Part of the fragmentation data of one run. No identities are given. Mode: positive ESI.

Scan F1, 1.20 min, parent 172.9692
m/z           INTENSITY (%)
===========================
78.9887       24
84.9637       55
98.0657       24
105.0725      26
115.0120      25
118.9403      25
133.9826      22
134.9456      45
138.9522      52
142.9881      49
143.9908      31
150.0177      24
156.9641      100
170.9665      62

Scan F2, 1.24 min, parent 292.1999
m/z           INTENSITY (%)
===========================
81.0760       3
91.0547       12
92.0629       7
102.0462      3
116.9840      3
119.0532      49
120.0542      5
140.0179      3
146.9754      3
147.0470      100
148.0467      7
149.0504      4
188.0943      3
198.9324      3
203.0416      3
204.1024      21
218.9624      6
226.9264      3
238.9098      3
248.9412      3
252.9665      3

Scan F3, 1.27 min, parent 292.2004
m/z           INTENSITY (%)
===========================
91.0588       4
112.1136      3
119.0536      43
120.0586      4
147.0462      100
148.0512      5
176.8759      2
204.1021      12
205.1035      4

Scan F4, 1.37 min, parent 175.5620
m/z           INTENSITY (%)
===========================
98.9782       15
104.0663      14
117.0017      15
120.9606      26
122.9492      16
135.9435      13
138.9542      65
147.9948      16
149.0192      15
156.9649      100

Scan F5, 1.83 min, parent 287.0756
m/z           INTENSITY (%)
===========================
84.0498       8
96.0339       7
97.0317       12
112.0559      14
136.0654      100
137.0643      7
169.0837      6
170.1161      5
188.0739      8
188.9085      9
204.0225      6
206.8827      9
207.8994      6
209.9505      9
216.9349      8
246.8990      7
251.9351      8
252.9591      9
262.9432      5
264.9057      6

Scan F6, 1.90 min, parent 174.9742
m/z           INTENSITY (%)
===========================
93.0632       28
94.0750       30
116.9273      29
122.9507      60
132.0450      25
134.9462      50
138.9536      100
139.9574      60
152.9574      32
158.9716      56

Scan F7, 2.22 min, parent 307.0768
m/z           INTENSITY (%)
===========================
84.0841       7
97.0358       5
125.0344      5
128.0657      5
134.9977      5
135.0299      13
136.0635      100
137.0519      8
142.1429      6
145.0715      5
146.0252      5
152.0566      77
153.0502      6
154.9385      7
156.0596      5
162.0982      6
164.1064      5
177.1329      5
185.9090      5
201.1586      5
206.1343      6
207.1053      7
209.1235      5
213.0909      6
218.0934      8
220.0630      6
250.9328      6
254.9131      5
254.9695      5
256.9902      7
267.9533      5
271.0956      5

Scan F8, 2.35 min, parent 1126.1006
m/z           INTENSITY (%)
===========================
188.0719      87
189.0778      17
203.0577      7
205.0974      100
206.1021      17
227.0759      3
249.0683      4
773.4598      3
796.4938      3
887.9205      4
904.0226      3
905.1946      3
921.9331      3
922.0046      13
923.0179      8
937.0645      3
943.9839      3
989.3602      3
1008.7120     4

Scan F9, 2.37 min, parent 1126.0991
m/z           INTENSITY (%)
===========================
146.0635      5
188.0707      56
189.0816      4
205.0978      100
206.0998      13
249.0659      3
715.0173      3
902.4664      3
922.0090      16
922.9988      4
1027.3154     3
1078.1586     3

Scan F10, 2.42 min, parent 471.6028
m/z           INTENSITY (%)
===========================
97.0311       11
129.1129      5
133.0637      5
136.0640      100
143.0831      5
143.1113      7
148.0602      5
152.0550      42
153.0616      9
157.1033      5
176.9991      6
187.1021      5
221.0675      5
221.1299      5
233.0691      6
249.0612      12
250.0945      14
252.0758      4
253.0942      5
274.0604      5
290.0971      5
291.0276      5
312.0673      5
317.1079      5
330.0535      12
343.9926      6
348.0584      6
357.4259      5
360.1440      6
361.3759      7
361.9143      6
374.3344      5
396.1808      5
405.7348      7
443.9716      5
462.1075      12

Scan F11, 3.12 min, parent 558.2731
m/z           INTENSITY (%)
===========================
84.0850       8
109.0489      6
129.1074      24
136.0686      10
140.9618      7
141.1100      6
145.0687      7
173.0950      7
183.1145      6
184.0562      6
184.1127      7
185.0925      12
187.0743      6
187.1171      14
195.1170      7
201.1238      13
212.1106      6
217.0789      7
227.1006      7
229.1174      41
231.0970      100
232.1022      17
240.1422      9
283.1867      7
297.1524      9
327.1926      6
339.2119      8
359.0521      7
376.9685      8
381.1829      6
405.3291      6
473.2441      6
477.2449      10
481.2208      6
482.1666      7
531.2490      7

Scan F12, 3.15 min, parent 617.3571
m/z           INTENSITY (%)
===========================
86.1060       5
102.0604      8
115.0925      9
129.1050      12
137.0775      5
143.0845      7
155.0846      7
157.1114      7
169.1306      15
194.1018      5
216.1403      8
225.1248      12
240.1400      6
243.1501      9
253.1391      8
253.1661      36
286.1504      5
338.2188      6
344.1938      6
358.2332      6
384.2222      7
399.2312      20
403.4818      6
434.4917      5
453.2831      6
457.0741      6
477.9940      8
478.6859      5
485.6937      5
497.6503      5
513.7122      6
516.3121      8
528.0526      6
540.0208      9
556.4027      7
617.3613      100

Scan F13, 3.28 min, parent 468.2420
m/z           INTENSITY (%)
===========================
84.0869       21
86.1011       18
102.0580      8
110.0777      9
120.0858      13
129.1054      37
167.0819      10
185.0937      21
198.1221      10
199.0666      9
201.1261      15
213.0875      16
216.0990      25
217.0888      8
226.1178      48
226.1543      40
229.1139      8
231.1537      8
234.1080      19
236.1479      8
277.1015      8
277.1220      8
306.1419      15
309.1524      9
313.1494      11
314.1302      52
323.1693      9
331.1580      100
332.1602      19
333.1606      13
341.1812      26
355.2002      15
373.2204      11
433.1972      13
441.2383      9
459.2572      11

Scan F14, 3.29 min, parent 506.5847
m/z           INTENSITY (%)
===========================
84.0878       12
86.1011       15
103.0571      12
106.0530      11
120.0836      11
129.1063      73
133.0640      16
143.0474      12
169.0992      11
185.0570      100
185.1654      17
186.0348      11
195.1072      10
198.1262      16
203.0656      62
209.1037      10
213.0885      16
216.1090      11
217.0833      14
226.1172      44
226.1551      79
231.0596      26
240.1407      11
243.1350      11
244.1287      13
244.1651      16
249.1181      13
277.1166      27
314.1367      44
331.1612      90
341.1847      10
374.2120      11
424.2201      12
433.2121      16
459.2545      20
502.2717      21

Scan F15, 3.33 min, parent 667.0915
m/z           INTENSITY (%)
===========================
88.0446       6
129.1059      10
130.0485      4
135.0053      3
143.0814      5
143.1199      22
148.0630      8
159.0786      14
171.1140      13
187.0709      19
187.1077      10
188.0797      3
189.0912      7
215.1022      23
217.0816      3
227.0676      54
228.0694      4
245.0774      35
247.1321      6
258.1115      19
258.1414      3
270.1098      4
286.1045      6
286.1357      6
288.1183      25
289.1233      4
298.1045      5
316.1125      100
317.1152      7
318.1140      3
357.1708      5
369.1421      5
387.1512      47
388.1490      7
486.2136      8
622.0269      5

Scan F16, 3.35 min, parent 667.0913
m/z           INTENSITY (%)
===========================
88.0439       7
102.0592      5
112.0427      5
129.1019      6
130.0523      10
143.0835      4
143.1197      30
148.0590      4
159.0785      8
171.1137      12
187.0696      22
187.1087      5
189.0872      5
199.0744      4
215.1030      14
217.0865      4
227.0659      56
245.0765      39
246.0861      4
247.1301      6
258.1082      27
259.1107      4
286.1029      6
286.1332      6
288.1165      25
298.1065      6
316.0721      5
316.1098      100
317.1126      14
357.1725      4
369.1432      4
370.1400      4
387.1475      52
388.1447      10
486.2139      6
622.0255      5

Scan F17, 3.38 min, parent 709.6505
m/z           INTENSITY (%)
===========================
84.0489       9
84.0866       24
86.1012       6
102.0601      16
104.0552      6
106.0545      24
120.0827      8
129.0676      7
129.1046      100
130.0527      6
130.1092      12
159.0767      6
183.0762      6
183.1502      10
185.0956      9
187.0721      7
195.1094      6
198.1230      6
208.1046      9
213.0867      23
215.1354      7
216.1337      19
217.0837      12
226.1144      21
240.0998      8
240.1327      32
244.1286      19
258.1108      12
258.1535      5
313.1934      8
373.1750      6
387.1759      6
415.1584      6
543.2742      6
585.2285      7
585.2578      6

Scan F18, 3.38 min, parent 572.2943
m/z           INTENSITY (%)
===========================
84.0475       11
84.0830       28
102.0571      16
126.0561      9
129.1060      61
158.1026      9
167.0897      9
173.1279      8
183.1185      13
183.1532      9
185.0975      9
187.1186      13
197.1275      18
199.1081      46
201.0944      9
209.0909      12
213.0826      21
215.0947      13
215.1335      14
216.1007      9
216.1428      10
227.1040      100
228.0990      9
240.1363      9
242.1845      21
247.1308      14
263.0966      8
295.1431      11
326.1295      11
326.1765      14
361.3498      9
369.1841      8
387.7767      10
441.1938      12
483.2526      10
544.2147      8

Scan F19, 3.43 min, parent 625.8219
m/z           INTENSITY (%)
===========================
86.0971       7
106.0648      7
116.0689      8
129.1069      19
130.0559      9
131.0415      8
135.0098      8
136.0874      7
203.1427      8
216.1356      6
217.1001      8
226.1548      7
230.1465      7
240.1294      8
244.1292      10
259.0880      6
279.1066      6
285.9431      6
296.9576      6
299.1675      6
377.3337      7
424.2064      9
434.3007      6
438.2680      6
480.2090      8
494.1967      7
504.2470      6
523.7343      7
568.7800      7
580.4438      6
584.5546      7
595.3071      7
605.0754      8
622.0330      45
623.0308      100
624.0178      18

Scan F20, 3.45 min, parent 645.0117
m/z           INTENSITY (%)
===========================
84.0494       74
104.0620      78
126.0677      57
134.0850      55
149.1321      65
211.1400      49
213.0949      65
213.1399      52
216.1340      100
231.0971      65
271.1425      81
276.1769      67
300.1532      85
337.2011      53
340.1071      62
373.1739      94
379.2133      56
396.8434      72
433.1932      56
435.1884      62
442.2259      63
443.2345      62
450.2484      51
455.2504      56
488.1665      76
553.7736      51
577.9862      50
589.2545      55
598.4138      49
603.2813      52

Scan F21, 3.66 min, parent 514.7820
m/z           INTENSITY (%)
===========================
86.1020       13
101.0756      16
120.0846      11
127.0563      14
129.1052      56
130.1139      9
147.0807      7
155.0843      8
156.0862      7
159.0992      9
169.1047      7
173.0582      41
187.1090      42
197.1211      9
201.1267      20
215.1073      18
226.1549      75
227.1036      8
227.1572      8
244.1299      15
244.1628      10
246.1824      18
270.1437      7
272.1235      16
297.1537      9
302.1408      11
325.2312      9
343.1609      8
343.2318      100
344.2416      15
356.2901      7
370.2137      11
387.1379      29
399.7262      7
474.2092      8
486.2088      7

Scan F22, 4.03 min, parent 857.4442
m/z           INTENSITY (%)
===========================
77.9435       2
155.0846      4
174.0586      3
216.0671      2
233.0775      100
234.0836      24
237.0955      3
239.0975      3
241.0747      2
241.1368      3
244.0628      2
244.0924      12
246.1844      2
270.1486      2
329.1857      5
357.1772      6
358.1591      2
404.1699      2
414.1974      7
443.1603      3
454.2650      2
499.2880      5
500.2954      3
527.2808      6
528.2812      2
531.3169      6
578.9442      2
584.2932      2
614.2967      3
671.3540      3
697.3481      4
751.8211      3
768.7971      2
783.6465      3
848.3553      3
857.4531      6

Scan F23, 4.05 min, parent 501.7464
m/z           INTENSITY (%)
===========================
86.0996       5
88.0274       8
110.0726      6
120.0819      17
129.1040      32
131.0097      4
136.0815      10
141.1018      4
142.1290      5
149.0117      5
169.0671      5
176.1064      9
199.1087      5
200.1122      5
201.1319      10
202.1316      5
206.1109      4
208.1265      5
211.1494      5
216.0876      6
218.1422      5
221.1288      100
229.1190      6
231.1361      6
234.0819      4
276.1714      18
325.1420      4
328.1662      5
377.6929      5
378.2018      6
409.2180      9
416.2274      4
426.6859      6
426.8186      5
444.8343      6
465.2399      5

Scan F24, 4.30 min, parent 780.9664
m/z           INTENSITY (%)
===========================
84.0887       16
86.0993       11
102.0593      15
120.0832      26
129.1046      85
136.0799      47
149.0741      28
157.0968      23
175.1208      12
183.1099      16
185.0929      11
186.1240      26
187.1458      43
196.1438      15
201.1240      50
203.0669      12
209.0881      20
214.1521      15
215.1382      23
228.1715      14
229.1200      24
240.1314      15
242.1465      14
243.0790      15
243.1285      13
244.0907      19
260.1047      100
261.1097      11
286.0954      12
300.1219      11
304.1191      22
310.1372      19
373.1809      27
374.1970      11
383.1491      12
401.1631      23

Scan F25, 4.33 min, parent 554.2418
m/z           INTENSITY (%)
===========================
84.0507       2
88.0425       1
103.0569      1
120.0695      2
121.0860      2
128.1166      1
135.0058      2
143.1178      1
148.0050      3
157.1105      2
163.1546      2
169.0793      2
173.1267      2
201.0894      1
254.1524      2
268.8606      2
272.1221      1
341.9936      1
372.8969      1
382.9888      1
395.2490      2
406.9569      2
424.2241      1
500.2048      4
502.2589      2
518.2286      8
519.2247      5
527.2971      2
536.2358      48
537.2356      13
538.2354      6
552.2388      3
554.2419      100

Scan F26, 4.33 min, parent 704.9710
m/z           INTENSITY (%)
===========================
84.0501       15
86.1026       23
101.0738      20
102.0596      34
104.0567      27
120.0831      12
129.1039      68
136.0779      18
149.0771      37
157.1026      11
186.1232      18
187.1445      33
197.1313      11
201.1243      42
203.0681      12
214.1541      11
215.1380      28
229.1157      17
240.1366      11
243.0813      20
260.1049      100
261.1106      17
261.1575      19
373.1937      41
385.2650      11
453.8029      19
489.3035      12
520.2505      12
593.0157      13
602.3493      19
603.0148      14
604.8736      13
619.3264      12
644.0105      20
668.9060      18
669.4089      18

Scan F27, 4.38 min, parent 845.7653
m/z           INTENSITY (%)
===========================
86.1022       13
101.0758      9
102.0586      26
104.0588      15
110.0756      10
129.0713      9
129.1046      54
130.1096      9
135.0019      15
136.0764      14
149.0726      26
151.0728      11
183.1143      20
185.0945      10
186.1219      15
187.1463      53
201.1228      24
215.1364      25
229.1171      23
232.1117      14
233.1610      11
240.1345      15
242.1495      12
244.1311      11
260.1086      100
261.1084      18
261.1584      15
300.1183      18
358.1560      15
373.1932      28
401.1694      15
512.2031      10
520.2561      19
619.3246      15
644.0083      9
807.9930      13

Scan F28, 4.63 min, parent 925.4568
m/z           INTENSITY (%)
===========================
101.0779      3
104.0605      2
110.0730      3
114.0607      2
129.1042      5
136.0853      2
167.1125      2
173.1279      2
175.0389      3
178.0854      2
181.1041      3
201.1074      4
212.1015      3
215.1425      2
226.1475      2
228.0347      2
237.1397      2
243.0825      3
266.1459      2
288.9315      2
362.1032      2
373.1987      2
560.2648      2
591.8723      2
666.6589      2
750.2874      2
760.7097      3
827.7532      2
843.6313      2
889.1064      2
922.0098      100
923.0112      36

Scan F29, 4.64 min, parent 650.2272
m/z           INTENSITY (%)
===========================
84.0839       7
98.0618       5
102.0489      5
129.0892      14
129.1033      10
142.0517      5
143.1247      5
185.0855      5
187.1298      5
217.0670      4
226.0651      5
228.1267      5
231.0979      5
244.0928      6
251.1485      4
263.0505      5
289.1416      5
310.1233      5
316.1542      6
330.2332      6
417.1561      5
436.3693      5
521.2332      5
554.1063      6
554.1417      17
554.2255      100
555.1492      5
555.2336      32
556.1616      5
556.2139      20
557.2241      4
558.2047      6
572.2324      18
573.2393      9
574.1930      6
574.2370      6

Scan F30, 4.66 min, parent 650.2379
m/z           INTENSITY (%)
===========================
84.0816       3
104.0598      2
120.0859      2
129.1036      4
143.1071      2
149.0705      3
150.0776      3
185.0969      4
187.1382      2
189.0894      2
196.1534      2
200.1107      2
216.0872      2
260.1086      2
367.0653      2
456.0269      2
481.8891      2
496.9317      2
552.1371      2
554.1090      4
554.2422      100
555.0308      3
555.2078      22
555.2509      35
556.2018      13
556.2578      13
557.2504      2
558.2354      3
564.6127      2
566.2465      2
569.2034      2
572.1456      2
572.2064      9
572.2758      18
573.2607      6
584.4267      2

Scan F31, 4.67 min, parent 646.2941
m/z           INTENSITY (%)
===========================
185.1671      2
227.0606      3
337.2568      2
357.9611      2
452.1905      2
554.2394      100
555.1949      5
555.2474      16
556.2243      3
572.1962      3
572.2515      12

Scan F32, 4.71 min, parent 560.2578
m/z           INTENSITY (%)
===========================
86.1042       2
129.1012      2
183.1171      3
209.1460      2
211.1486      2
229.1540      2
241.9994      3
255.0663      2
260.9919      2
320.2446      2
337.2500      6
462.0055      2
467.2719      2
493.4424      2
504.2009      2
506.2366      2
522.1901      2
522.2311      2
524.1957      2
525.2413      3
529.7380      2
552.2276      2
554.2444      8
555.2288      2
555.2690      4
556.2404      2
557.2531      3
558.1782      2
558.2435      8
560.2625      100

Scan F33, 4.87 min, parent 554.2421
m/z           INTENSITY (%)
===========================
136.0783      5
148.0098      9
179.1152      5
205.1011      5
228.1320      6
235.1205      4
237.1282      5
321.0832      4
355.2034      5
372.8873      5
375.2426      4
387.1920      4
390.8457      5
398.8045      4
408.9228      5
484.2568      6
510.4977      4
518.2210      5
536.2333      20
537.2415      14
554.2396      100

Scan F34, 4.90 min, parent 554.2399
m/z           INTENSITY (%)
===========================
143.1205      5
161.0961      6
163.0400      8
163.0699      6
167.0288      5
182.9957      6
265.0979      5
294.9791      5
353.2016      5
359.2384      5
377.2450      6
386.8683      5
439.9115      5
454.2346      5
500.2399      5
502.2764      7
518.2158      5
536.2249      18
537.2260      5
554.2375      100

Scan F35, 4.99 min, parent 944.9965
m/z           INTENSITY (%)
===========================
86.1007       26
101.0728      12
133.9910      13
148.0755      13
157.1086      15
218.1174      13
243.1737      15
259.1036      13
276.1586      12
282.1701      17
295.1872      12
301.0981      13
321.2685      14
341.1751      13
361.6752      12
434.2149      12
446.1644      14
543.2996      16
580.2802      15
608.2985      15
608.8030      14
645.7453      12
648.3015      11
662.0376      12
708.3907      11
757.1677      12
791.6709      12
926.0294      12
944.9872      100

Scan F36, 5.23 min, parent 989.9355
m/z           INTENSITY (%)
===========================
102.0568      11
104.0538      14
120.0891      13
136.0759      17
172.0736      16
199.1020      12
218.1509      32
226.0803      22
229.0819      21
244.0922      71
246.1084      14
278.1100      14
319.1972      100
357.1395      73
358.1408      18
359.1409      12
404.7031      14
450.2363      30
470.2191      81
471.2134      15
473.1651      45
571.2682      38
572.2703      14
581.2708      27
603.2441      13
701.9643      12
709.3348      59
710.3401      12
725.1935      15
745.8237      21
746.3221      23
786.8906      13
795.8799      13
860.1364      11
955.4620      25
956.4856      12

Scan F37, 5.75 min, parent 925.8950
m/z           INTENSITY (%)
===========================
201.1253      4
622.0419      4
749.1913      3
749.7335      4
764.1648      4
859.1422      4
921.8847      4
922.0178      100
922.8960      4
923.0248      39
924.0230      10

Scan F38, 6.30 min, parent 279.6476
m/z           INTENSITY (%)
===========================
86.1011       15
95.0900       4
98.9876       8
104.1104      15
112.9949      5
125.0019      47
131.0050      14
136.9338      6
146.9964      4
149.0156      9
154.9412      7
155.0399      3
162.9484      6
165.0100      3
166.0638      4
167.0259      6
172.9552      6
180.9576      8
181.0269      15
184.0745      100
185.0785      4
190.9638      18
192.9597      5
198.9668      11
199.9751      3
201.9190      3
213.9211      4
216.9769      26
222.0761      3
228.9777      11
240.1000      20
241.1031      3
244.0282      3
246.9874      3
257.0993      4
258.0388      4

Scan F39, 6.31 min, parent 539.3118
m/z           INTENSITY (%)
===========================
86.1035       4
91.0522       2
107.0872      2
133.1021      4
135.0024      3
140.0672      3
146.9835      80
148.9902      2
153.0551      3
181.0201      4
184.0732      31
186.1208      3
240.0995      11
267.0386      3
276.1859      3
337.2056      4
337.2689      51
338.2807      9
355.3178      3
359.2272      3
359.2548      9
424.9894      3
468.0105      3
473.1841      3
480.4824      4
480.9590      3
483.2446      100
484.2375      6
502.2485      3
503.1928      3
521.1995      3

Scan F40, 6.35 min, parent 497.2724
m/z           INTENSITY (%)
===========================
104.1089      11
105.0749      4
123.0423      3
163.0727      3
164.0094      12
184.0737      30
185.0746      6
195.0033      7
195.0754      5
216.0674      3
251.1275      3
300.0449      3
312.2200      4
337.1840      4
337.2729      15
338.2026      3
361.2664      4
431.1706      3
439.2178      6
455.1798      5
457.1212      6
457.2269      100
458.2262      5
473.1947      13
479.1632      3
495.1308      3
495.3199      4

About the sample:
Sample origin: Mus musculus
Mass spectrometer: maXis 4G
Preparation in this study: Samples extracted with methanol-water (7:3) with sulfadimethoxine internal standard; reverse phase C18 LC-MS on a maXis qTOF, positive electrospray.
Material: jejunum
Treatment: PLT bile acid gavage
Extract: methanol-water (7:3)
Title: Bile acids gavage experiment
Accession: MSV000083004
